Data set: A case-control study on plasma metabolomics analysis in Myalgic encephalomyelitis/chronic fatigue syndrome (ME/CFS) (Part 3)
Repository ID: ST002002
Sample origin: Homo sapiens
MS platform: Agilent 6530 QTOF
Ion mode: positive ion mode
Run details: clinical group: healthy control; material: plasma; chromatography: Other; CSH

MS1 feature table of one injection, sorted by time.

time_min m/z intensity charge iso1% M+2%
4.22 522.463 8.8e3 1 39 -
4.22 544.921 3.6e3 - - -
4.22 447.350 3.1e3 - - -
4.22 536.910 2.9e3 - - -
4.23 538.369 4.5e3 - - -
4.23 536.479 4.4e3 - - -
4.23 806.557 4.1e3 - - -
4.23 518.885 2.9e3 - - -
4.24 614.412 3.8e3 - - -
4.24 206.089 3.5e3 - - -
4.24 537.329 2.8e3 - - -
4.25 488.430 2.6e3 1 49 -
4.25 783.501 2.6e3 1 72 -
4.26 366.365 4.8e3 - - -
4.26 869.645 3.3e3 - - -
4.27 495.343 1.1e4 1 35 -
4.27 723.539 9.9e3 1 56 -
4.27 300.146 7.5e3 - - -
4.27 447.347 3.4e3 - - -
4.27 748.040 2.9e3 - - -
4.28 859.531 4.6e3 - - -
4.28 350.257 4.2e3 - - -
4.28 518.476 3.6e3 - - -
4.28 592.950 3.1e3 1 51 -
4.28 521.891 2.6e3 - - -
4.28 136.072 2.5e3 - - -
4.28 381.289 2.4e3 - - -
4.28 599.503 8.4e3 1 50 -
4.28 275.275 4.5e3 - - -
4.28 807.528 3.8e3 - - -
4.28 606.975 3.4e3 - - -
4.28 860.554 3.1e3 - - -
4.28 870.653 2.6e3 - - -
4.28 352.249 2.5e3 - - -
4.30 766.539 5.2e3 1 57 -
4.30 429.372 5.1e3 - - -
4.30 826.425 4.9e3 1 32 63
4.30 765.544 3.3e3 - - -
4.30 881.517 2.6e3 - - -
4.30 199.171 2.6e3 - - -
4.32 399.338 2.6e3 - - -
4.33 548.482 3.1e3 - - -
4.33 854.568 8.3e3 1 49 19
4.33 435.320 6.0e3 - - -
4.33 165.112 3.5e3 - - -
4.33 427.376 2.6e3 - - -
4.34 122.057 1.2e4 - - -
4.34 704.532 4.7e3 - - -
4.34 518.458 4.2e3 - - -
4.34 230.142 4.0e3 - - -
4.34 242.121 4.0e3 - - -
4.34 323.195 2.8e3 - - -
4.35 135.083 7.4e3 - - -
4.35 575.502 6.7e3 - - -
4.35 258.099 3.8e3 - - -
4.35 625.520 3.1e3 - - -
4.36 302.145 2.8e3 - - -
4.36 508.869 2.6e3 - - -
4.37 548.470 3.0e3 - - -
4.38 677.556 4.7e3 1 55 -
4.38 166.100 4.5e3 - - -
4.38 576.518 4.2e3 1 41 -
4.38 463.148 2.8e3 - - -
4.38 122.062 1.2e4 - - -
4.38 462.146 4.3e3 - - -
4.38 606.968 2.9e3 - - -
4.39 924.014 3.1e3 - - -
4.40 453.227 6.9e3 - - -
4.40 272.259 3.6e3 - - -
4.40 521.892 2.6e3 - - -
4.41 125.104 9.5e3 - - -
4.41 716.230 2.4e3 - - -
4.42 727.574 8.7e3 1 40 -
4.42 774.563 7.0e3 1 55 -
4.42 200.076 4.9e3 - - -
4.42 138.126 4.3e3 - - -
4.42 250.987 3.6e3 - - -
4.42 413.268 3.1e3 - - -
4.42 502.823 3.0e3 - - -
4.45 300.287 4.3e3 - - -
4.45 166.105 3.1e3 - - -
4.45 436.330 2.9e3 - - -
4.45 239.147 2.8e3 - - -
4.46 814.424 6.2e3 1 46 82
4.46 136.065 3.4e3 - - -
4.46 711.538 3.3e3 - - -
4.46 302.145 2.5e3 - - -
4.47 753.535 4.5e3 - - -
4.47 855.408 4.1e3 - - -
4.47 721.580 2.7e3 - - -
4.47 466.533 2.5e3 - - -
4.47 815.425 4.0e3 - - -
4.47 464.380 3.7e3 - - -
4.47 752.528 3.3e3 - - -
4.47 283.264 2.7e3 - - -
4.48 795.516 3.3e3 - - -
4.48 619.516 3.1e3 - - -
4.48 748.031 2.6e3 - - -
4.48 572.460 2.5e3 - - -
4.49 165.112 3.0e3 - - -
4.49 532.420 2.5e3 - - -
4.50 228.108 3.2e3 - - -
4.50 138.908 2.9e3 - - -
4.51 214.193 8.2e3 - - -
4.51 531.404 6.7e3 1 46 20
4.51 214.090 3.3e3 - - -
4.51 440.215 3.3e3 - - -
4.51 601.514 3.1e3 - - -
4.51 302.141 2.8e3 - - -
4.51 450.355 2.6e3 - - -
4.52 228.103 3.3e3 - - -
4.52 254.243 2.6e3 - - -
4.52 618.515 5.7e3 - - -
4.52 300.150 5.5e3 - - -
4.52 153.137 3.1e3 - - -
4.52 269.249 3.0e3 - - -
4.53 426.200 5.2e3 - - -
4.53 570.444 3.8e3 - - -
4.53 632.532 3.6e3 - - -
4.53 856.582 3.6e3 1 68 -
4.53 256.819 2.4e3 - - -
4.54 255.234 6.8e3 - - -
4.54 197.176 6.5e3 - - -
4.54 430.377 2.8e3 - - -
4.55 881.420 3.8e3 1 47 -
4.55 272.262 3.0e3 - - -
4.55 219.206 3.0e3 - - -
4.55 881.544 2.7e3 - - -
4.55 159.030 2.5e3 - - -
4.56 381.283 2.5e3 - - -
4.56 649.524 2.4e3 - - -
4.57 715.575 8.6e3 1 52 -
4.57 634.507 7.3e3 1 43 -
4.57 200.074 4.1e3 - - -
4.57 206.092 3.8e3 - - -
4.57 166.103 3.4e3 - - -
4.57 720.571 2.8e3 - - -
4.57 764.577 2.4e3 - - -
4.57 187.060 1.2e4 - - -
4.57 1282.367 1.1e4 1 71 80
4.57 125.104 9.7e3 - - -
4.57 564.428 6.4e3 - - -
4.57 860.494 6.0e3 1 51 -
4.57 828.552 4.8e3 1 61 -
4.57 886.509 4.2e3 1 76 38
4.57 784.561 3.9e3 - - -
4.57 1308.381 3.4e3 1 82 93
4.57 591.438 3.2e3 - - -
4.57 963.381 3.1e3 - - -
4.57 1044.515 2.5e3 - - -
4.58 838.604 1.1e4 1 46 -
4.58 905.418 8.9e3 1 57 88
4.58 648.522 6.0e3 - - -
4.58 931.433 3.2e3 - - -
4.58 352.247 3.1e3 - - -
4.58 933.435 3.0e3 1 69 -
4.58 592.940 2.6e3 - - -
4.58 1586.115 2.6e3 - - -
4.59 1042.508 2.4e3 - - -
4.60 809.573 6.2e3 - - -
4.61 850.250 9.0e3 - - -
4.61 851.252 8.4e3 1 81 -
4.61 300.287 3.6e3 - - -
4.62 429.372 6.0e3 - - -
4.62 778.540 4.3e3 - - -
4.62 883.418 3.5e3 - - -
4.63 178.122 4.7e3 - - -
4.63 717.585 4.3e3 - - -
4.64 258.099 4.5e3 - - -
4.64 445.367 4.4e3 1 41 -
4.64 242.118 3.4e3 - - -
4.65 1286.378 8.0e3 - - -
4.65 1258.362 3.8e3 - - -
4.65 718.556 3.7e3 - - -
4.65 1260.367 3.3e3 - - -
4.65 924.015 2.6e3 - - -
4.66 907.433 6.6e3 1 62 88
4.66 612.555 4.0e3 - - -
4.66 862.512 3.9e3 1 53 56
4.66 239.151 3.2e3 - - -
4.66 276.197 2.7e3 - - -
4.67 528.496 3.0e3 - - -
4.67 804.551 1.1e4 1 49 -
4.67 513.506 1.1e4 - - -
4.67 614.413 4.2e3 - - -
4.67 1287.386 3.9e3 1 67 -
4.67 965.395 3.0e3 1 66 58
4.68 125.103 8.2e3 - - -
4.68 242.122 4.2e3 - - -
4.68 413.264 3.3e3 - - -
4.70 205.190 4.6e3 - - -
4.70 427.375 3.9e3 - - -
4.70 514.497 3.6e3 - - -
4.70 166.104 3.5e3 - - -
4.70 651.535 3.2e3 - - -
4.70 428.371 3.1e3 - - -
4.71 788.625 4.6e3 - - -
4.71 570.442 2.8e3 - - -
4.72 767.548 5.7e3 - - -
4.72 788.612 3.7e3 - - -
